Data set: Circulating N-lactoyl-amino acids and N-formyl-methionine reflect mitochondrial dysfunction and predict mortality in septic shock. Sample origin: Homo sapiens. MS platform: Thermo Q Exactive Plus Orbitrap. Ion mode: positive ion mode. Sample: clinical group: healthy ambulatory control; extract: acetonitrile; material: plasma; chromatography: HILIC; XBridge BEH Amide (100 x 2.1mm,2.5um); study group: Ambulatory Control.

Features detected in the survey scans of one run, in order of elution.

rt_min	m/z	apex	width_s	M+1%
8.23	638.221	7.1e4	17	34
8.23	82.065	4.6e4	18	-
8.23	558.060	4.3e4	20	-
8.25	260.197	1.3e5	9	-
8.25	190.157	4.4e4	10	-
8.27	80.050	3.5e5	16	-
8.27	179.128	1.6e5	11	22
8.27	357.249	1.0e5	13	-
8.27	133.092	7.1e4	31	-
8.27	116.075	6.1e4	31	-
8.27	116.067	6.0e4	14	-
8.30	119.090	9.6e4	468	-
8.30	171.053	6.9e4	18	-
8.30	133.103	6.6e4	35	-
8.30	118.075	5.0e4	36	-
8.30	255.145	4.6e4	6	-
8.30	399.157	3.7e4	20	-
8.32	134.101	5.5e5	18	-
8.32	74.096	2.7e5	11	-
8.32	514.097	1.3e5	36	38
8.32	175.040	9.6e4	7	-
8.32	536.079	7.2e4	27	-
8.34	492.114	1.2e5	30	-
8.34	273.080	8.8e4	22	-
8.34	367.031	4.3e4	26	-
8.36	315.068	3.4e4	15	-
8.38	75.055	5.5e5	28	-
8.38	88.076	5.3e5	263	-
8.38	128.954	5.3e5	9	-
8.38	114.092	5.3e5	118	-
8.38	136.062	2.1e5	224	-
8.38	297.041	4.3e4	31	-
8.38	163.108	3.9e4	35	-
8.38	508.003	3.7e4	97	-
8.40	231.069	1.1e5	28	-
8.40	175.138	4.3e4	21	-
8.40	126.091	3.6e4	13	-
8.46	375.099	4.4e4	216	-
8.46	116.066	4.4e4	9	-
8.46	309.166	3.6e4	39	-
